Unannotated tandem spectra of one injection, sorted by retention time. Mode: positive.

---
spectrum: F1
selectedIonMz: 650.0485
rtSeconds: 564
peaks:
  95.087: 2
  109.098: 3
  117.090: 2
  121.100: 2
  133.087: 2
  135.133: 2
  141.113: 3
  169.132: 2
  173.154: 3
  231.164: 2
  231.224: 2
  233.039: 2
  255.231: 3
  269.722: 2
  311.260: 2
  337.105: 100
  338.108: 34
  338.235: 2
  339.119: 5
  349.257: 2
  365.135: 6
  647.416: 3
  647.489: 4
  647.543: 2
  648.488: 2

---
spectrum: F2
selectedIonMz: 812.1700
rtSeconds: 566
peaks:
  115.112: 8
  116.116: 6
  117.091: 6
  173.154: 15
  174.156: 4
  175.137: 4
  185.131: 3
  231.194: 14
  232.194: 3
  233.174: 3
  234.181: 3
  278.959: 3
  283.263: 14
  284.267: 4
  289.240: 7
  300.252: 3
  352.299: 3
  356.780: 3
  427.295: 3
  505.375: 3
  801.109: 4
  804.579: 4
  808.616: 4
  808.686: 5
  809.457: 3
  809.611: 100
  810.113: 72
  810.614: 30

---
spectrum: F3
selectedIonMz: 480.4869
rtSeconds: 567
peaks:
  103.053: 6
  112.086: 8
  123.943: 6
  137.098: 7
  141.112: 24
  142.111: 8
  216.169: 6
  220.214: 6
  226.216: 100
  226.967: 16
  227.220: 26
  239.147: 12
  241.266: 10
  243.092: 4
  243.941: 10
  244.228: 37
  244.264: 9
  245.227: 6
  254.244: 5
  259.911: 6
  272.257: 6
  337.105: 16
  435.361: 5
  462.429: 8
  463.410: 9
  465.367: 6

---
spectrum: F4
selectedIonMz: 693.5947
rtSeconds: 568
peaks:
  134.120: 27
  173.157: 27
  175.127: 36
  243.178: 33
  255.230: 100
  273.201: 30
  281.246: 35
  298.735: 27
  349.266: 27
  353.079: 37
  381.109: 35
  381.256: 25
  381.928: 28
  387.269: 33
  439.320: 25
  589.488: 28
  676.283: 28
  685.013: 25
  685.536: 30
  687.008: 26
  687.491: 60
  690.522: 34
  690.575: 46
  690.609: 27
  691.511: 41
  691.627: 26
  692.010: 38
  692.056: 29

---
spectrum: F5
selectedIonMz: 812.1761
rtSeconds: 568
peaks:
  102.103: 4
  115.074: 5
  115.110: 11
  117.091: 8
  145.128: 5
  173.153: 19
  175.135: 7
  226.951: 5
  231.198: 13
  272.147: 5
  272.206: 5
  283.261: 21
  284.265: 10
  309.267: 4
  312.225: 6
  365.138: 8
  429.285: 6
  778.855: 4
  801.097: 5
  801.601: 5
  802.108: 9
  804.091: 7
  808.675: 12
  809.035: 7
  809.614: 100
  809.690: 15
  810.114: 82
  810.617: 46

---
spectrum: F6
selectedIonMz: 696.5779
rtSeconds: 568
peaks:
  115.113: 14
  117.092: 12
  118.095: 8
  173.155: 22
  174.161: 9
  175.133: 9
  177.142: 7
  255.230: 17
  270.215: 9
  284.262: 8
  299.268: 8
  349.182: 7
  353.077: 9
  365.129: 12
  366.148: 8
  381.110: 16
  384.411: 8
  387.259: 11
  407.359: 8
  413.286: 8
  429.282: 9
  446.379: 8
  685.515: 12
  686.508: 11
  693.531: 100
  694.028: 75
  694.530: 51
  695.028: 29

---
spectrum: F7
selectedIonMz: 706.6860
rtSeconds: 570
peaks:
  115.108: 3
  123.119: 3
  124.049: 4
  141.113: 4
  163.077: 4
  184.895: 3
  185.135: 3
  255.232: 5
  256.241: 4
  269.248: 4
  281.249: 4
  283.263: 14
  284.848: 4
  285.273: 3
  309.232: 3
  365.136: 100
  366.137: 39
  367.136: 7
  408.057: 3
  439.349: 3
  495.376: 3
  644.337: 4
  645.459: 4
  703.866: 4
  704.476: 3
  704.550: 3
  704.632: 3
  705.122: 4

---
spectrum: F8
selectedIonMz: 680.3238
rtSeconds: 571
peaks:
  109.063: 2
  115.109: 3
  117.092: 3
  135.117: 3
  173.152: 4
  199.137: 2
  207.173: 2
  231.197: 4
  263.204: 2
  273.207: 3
  328.084: 3
  331.742: 2
  336.295: 3
  337.105: 61
  337.160: 2
  338.109: 19
  347.153: 3
  365.135: 100
  366.137: 27
  367.139: 6
  401.242: 3
  495.328: 3
  624.451: 2
  663.451: 2
  677.535: 3
  677.660: 2
  678.515: 3
  678.583: 3

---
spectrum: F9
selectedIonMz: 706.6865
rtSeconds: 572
peaks:
  146.071: 4
  173.154: 4
  217.141: 4
  228.207: 5
  231.106: 4
  233.178: 4
  251.152: 4
  255.229: 11
  256.242: 4
  269.244: 4
  279.232: 5
  281.243: 4
  282.948: 4
  283.264: 17
  284.267: 5
  310.285: 3
  311.294: 5
  331.185: 4
  337.107: 4
  339.724: 3
  365.135: 100
  366.136: 22
  367.143: 9
  409.271: 4
  703.990: 4
  704.510: 5
  704.608: 8
  705.159: 4

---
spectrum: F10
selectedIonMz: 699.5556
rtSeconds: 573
peaks:
  115.111: 5
  173.154: 11
  214.153: 5
  231.194: 4
  233.172: 3
  243.175: 3
  272.195: 4
  309.283: 4
  347.279: 4
  429.281: 4
  563.373: 3
  661.442: 4
  687.998: 3
  688.495: 5
  689.004: 3
  695.534: 6
  695.832: 3
  696.009: 80
  696.509: 100
  697.011: 53
  697.512: 22
  697.564: 8
  697.653: 3
  697.970: 7
  698.008: 9

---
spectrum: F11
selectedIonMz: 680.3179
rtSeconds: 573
peaks:
  173.154: 4
  175.129: 4
  219.171: 2
  261.113: 2
  263.085: 2
  298.740: 2
  301.218: 2
  326.307: 2
  337.105: 53
  338.105: 10
  339.109: 3
  365.134: 100
  366.137: 18
  367.142: 7
  676.607: 3
  677.991: 3
  678.511: 6
  678.635: 3

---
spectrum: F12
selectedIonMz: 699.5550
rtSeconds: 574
peaks:
  115.112: 4
  173.152: 4
  231.193: 3
  359.262: 2
  687.495: 4
  695.543: 2
  696.008: 57
  696.509: 100
  697.011: 54
  697.512: 15
  698.010: 6

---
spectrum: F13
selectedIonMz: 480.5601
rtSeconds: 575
peaks:
  107.969: 48
  111.057: 67
  112.084: 100
  115.072: 48
  117.092: 59
  130.123: 63
  133.093: 43
  141.115: 41
  142.111: 41
  170.020: 54
  175.032: 43
  203.175: 41
  234.227: 59
  237.185: 46
  242.853: 41
  243.942: 41
  255.869: 41
  261.105: 48
  285.278: 43
  285.301: 43
  328.826: 43
  381.323: 50
  435.365: 74
  436.374: 41
  463.375: 46
  466.383: 57
  477.398: 50
  478.376: 48

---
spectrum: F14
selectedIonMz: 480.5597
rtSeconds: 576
peaks:
  102.069: 37
  102.090: 30
  113.060: 32
  119.080: 30
  133.095: 35
  141.114: 100
  142.121: 28
  178.120: 37
  197.228: 30
  198.245: 32
  218.086: 37
  223.109: 27
  226.945: 55
  240.158: 28
  243.940: 61
  256.268: 35
  257.264: 28
  259.912: 34
  270.807: 32
  277.927: 37
  284.293: 27
  311.295: 31
  313.329: 46
  377.319: 37
  435.361: 28
  442.297: 31
  462.233: 28
  465.376: 30

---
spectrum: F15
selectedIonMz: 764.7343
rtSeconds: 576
peaks:
  98.071: 13
  115.078: 13
  117.101: 13
  143.089: 13
  144.104: 15
  193.166: 15
  221.156: 15
  244.165: 14
  281.249: 15
  283.263: 100
  284.271: 35
  302.220: 15
  307.263: 34
  308.289: 16
  309.263: 16
  317.245: 15
  321.926: 18
  323.299: 25
  337.106: 18
  346.202: 13
  347.268: 13
  455.118: 15
  512.885: 15
  695.813: 13
  729.001: 15
  746.548: 13
  762.634: 14
  762.673: 25

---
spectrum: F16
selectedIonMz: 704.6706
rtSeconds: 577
peaks:
  115.114: 4
  133.109: 3
  173.157: 4
  175.132: 4
  213.111: 4
  214.160: 4
  215.151: 4
  225.184: 3
  241.192: 4
  243.175: 4
  259.912: 4
  273.206: 5
  279.228: 4
  281.246: 10
  285.271: 4
  293.252: 4
  309.281: 9
  310.299: 4
  347.012: 5
  365.019: 4
  365.136: 100
  366.139: 8
  367.143: 5
  492.319: 4
  502.880: 4
  503.330: 4
  696.527: 4
  702.607: 8

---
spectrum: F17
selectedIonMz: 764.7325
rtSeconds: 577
peaks:
  107.970: 10
  121.104: 9
  127.113: 10
  177.113: 9
  201.173: 9
  231.200: 10
  237.194: 10
  281.145: 10
  283.262: 100
  284.268: 29
  285.266: 10
  285.869: 12
  323.283: 10
  387.232: 11
  415.344: 10
  425.306: 10
  481.888: 9
  487.335: 11
  656.523: 9
  748.611: 10
  759.095: 10
  760.546: 10
  761.041: 10
  761.531: 10
  761.645: 12
  761.897: 10
  762.565: 10
  762.651: 28

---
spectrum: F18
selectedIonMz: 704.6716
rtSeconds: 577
peaks:
  107.965: 4
  115.078: 4
  117.091: 4
  123.116: 6
  133.082: 4
  143.047: 4
  173.153: 6
  174.152: 4
  183.136: 4
  197.096: 4
  217.171: 5
  233.166: 4
  235.177: 4
  250.145: 4
  253.213: 4
  263.234: 4
  269.245: 5
  281.247: 5
  283.274: 8
  313.202: 4
  330.227: 4
  343.897: 4
  365.136: 100
  366.139: 19
  421.950: 4
  575.916: 4
  701.628: 4
  702.643: 5

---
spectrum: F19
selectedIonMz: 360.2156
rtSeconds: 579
peaks:
  105.034: 29
  106.036: 4
  107.967: 2
  128.956: 2
  163.075: 100
  164.078: 11
  206.902: 2
  307.193: 2

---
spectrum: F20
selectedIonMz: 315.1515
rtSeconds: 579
peaks:
  105.034: 12
  106.036: 7
  144.994: 7
  149.058: 100
  171.033: 6
  181.078: 7
  184.889: 5
  197.105: 8
  233.078: 6
  268.186: 6
  281.255: 8
  296.290: 7
  313.206: 7

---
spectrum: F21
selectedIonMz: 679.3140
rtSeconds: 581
peaks:
  107.079: 2
  107.967: 2
  173.158: 2
  241.200: 3
  255.230: 3
  263.818: 3
  264.260: 2
  282.210: 2
  283.264: 7
  284.266: 4
  292.217: 4
  309.286: 4
  312.225: 2
  337.103: 52
  338.105: 9
  365.136: 100
  366.139: 13
  367.138: 8
  368.134: 3
  383.138: 4
  405.331: 3
  424.904: 3
  439.194: 3
  507.818: 3
  572.385: 3
  643.061: 3
  676.607: 5
  677.594: 5

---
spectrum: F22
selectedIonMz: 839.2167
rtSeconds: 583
peaks:
  115.116: 63
  117.092: 45
  173.154: 59
  175.126: 34
  213.125: 30
  226.953: 30
  227.207: 31
  231.198: 56
  232.195: 32
  255.230: 34
  269.247: 100
  289.245: 32
  312.186: 41
  327.767: 41
  337.103: 44
  401.317: 32
  444.847: 34
  453.363: 37
  606.486: 30
  666.766: 30
  772.702: 34
  832.165: 30
  835.709: 49
  835.842: 46
  836.259: 32
  836.554: 66
  836.703: 30
  837.590: 38

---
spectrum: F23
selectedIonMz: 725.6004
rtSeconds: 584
peaks:
  115.111: 11
  117.091: 4
  159.142: 4
  173.154: 20
  175.133: 5
  231.195: 7
  233.172: 5
  233.200: 4
  269.716: 5
  284.270: 5
  369.255: 4
  371.246: 4
  381.104: 5
  445.310: 3
  485.345: 4
  714.036: 10
  714.529: 11
  716.529: 5
  722.042: 4
  722.551: 82
  722.631: 3
  723.053: 100
  723.183: 4
  723.553: 55
  723.858: 5
  723.968: 5
  724.050: 17

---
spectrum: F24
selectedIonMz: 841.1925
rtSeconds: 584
peaks:
  115.112: 21
  117.098: 11
  118.099: 11
  135.094: 11
  173.155: 20
  195.100: 11
  196.140: 10
  231.200: 18
  232.199: 10
  253.176: 11
  255.230: 13
  269.246: 17
  271.260: 10
  283.256: 10
  291.222: 21
  329.898: 10
  341.280: 11
  370.264: 10
  415.315: 10
  421.240: 10
  494.178: 11
  496.399: 11
  831.113: 10
  838.640: 75
  838.853: 14
  839.133: 100
  839.545: 12
  839.636: 53

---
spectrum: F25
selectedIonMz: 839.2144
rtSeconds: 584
peaks:
  101.067: 19
  105.068: 25
  115.115: 41
  117.093: 57
  118.097: 21
  129.983: 23
  133.086: 21
  161.009: 24
  173.152: 39
  175.130: 32
  176.144: 21
  185.135: 19
  232.193: 18
  269.246: 100
  269.725: 26
  298.742: 20
  309.134: 19
  310.289: 18
  355.014: 22
  365.136: 37
  369.249: 25
  755.429: 19
  756.533: 21
  806.554: 26
  836.587: 20
  836.904: 25
  837.612: 52
  837.654: 27

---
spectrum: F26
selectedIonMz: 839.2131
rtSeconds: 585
peaks:
  101.095: 54
  115.110: 84
  117.091: 47
  170.887: 56
  173.153: 88
  175.135: 58
  185.079: 70
  185.133: 56
  227.202: 79
  234.181: 58
  251.181: 49
  269.252: 91
  310.282: 49
  311.280: 49
  337.102: 49
  365.133: 49
  389.767: 56
  431.289: 70
  460.653: 58
  482.373: 56
  521.781: 51
  617.461: 51
  704.624: 51
  807.950: 60
  830.633: 100
  836.564: 63
  836.656: 49
  836.700: 56

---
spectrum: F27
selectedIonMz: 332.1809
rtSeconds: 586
peaks:
  104.856: 3
  105.032: 39
  106.036: 8
  140.082: 3
  149.059: 100
  150.062: 12
  151.068: 5
  209.114: 4
  233.027: 4
  265.967: 3
  279.188: 3
  297.194: 3

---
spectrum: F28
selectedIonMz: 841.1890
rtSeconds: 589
peaks:
  115.112: 14
  173.155: 7
  175.137: 16
  231.195: 12
  233.175: 22
  259.912: 8
  269.247: 22
  289.237: 9
  302.057: 8
  328.266: 12
  337.096: 7
  338.095: 9
  348.970: 7
  363.929: 7
  385.211: 7
  430.913: 7
  455.308: 8
  503.709: 7
  540.383: 7
  667.871: 8
  735.535: 7
  805.239: 10
  837.607: 10
  838.342: 8
  838.634: 100
  839.008: 7
  839.136: 88
  839.637: 50

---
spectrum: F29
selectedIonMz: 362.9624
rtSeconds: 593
peaks:
  105.030: 37
  106.034: 14
  120.091: 15
  148.055: 23
  158.963: 25
  163.074: 100
  164.079: 42
  165.088: 16
  189.008: 16
  204.885: 16
  210.902: 14
  226.954: 24
  232.089: 16
  243.098: 23
  244.112: 13
  324.901: 15

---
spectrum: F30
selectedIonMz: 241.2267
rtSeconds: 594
peaks:
  105.032: 96
  123.116: 100
  139.002: 50
  163.082: 41
  170.939: 41
  178.957: 41
  197.007: 46
  197.119: 65
  202.968: 50
  207.139: 41
  216.913: 59
  218.080: 48
  233.853: 57

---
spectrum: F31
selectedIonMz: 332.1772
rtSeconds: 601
peaks:
  105.044: 15
  106.046: 3
  149.073: 100
  150.078: 13
  151.083: 3
  151.880: 3
  233.903: 3
  291.882: 3
  302.861: 3

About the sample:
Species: Homo sapiens
Instrument: maXis
Material: skin swab
Title: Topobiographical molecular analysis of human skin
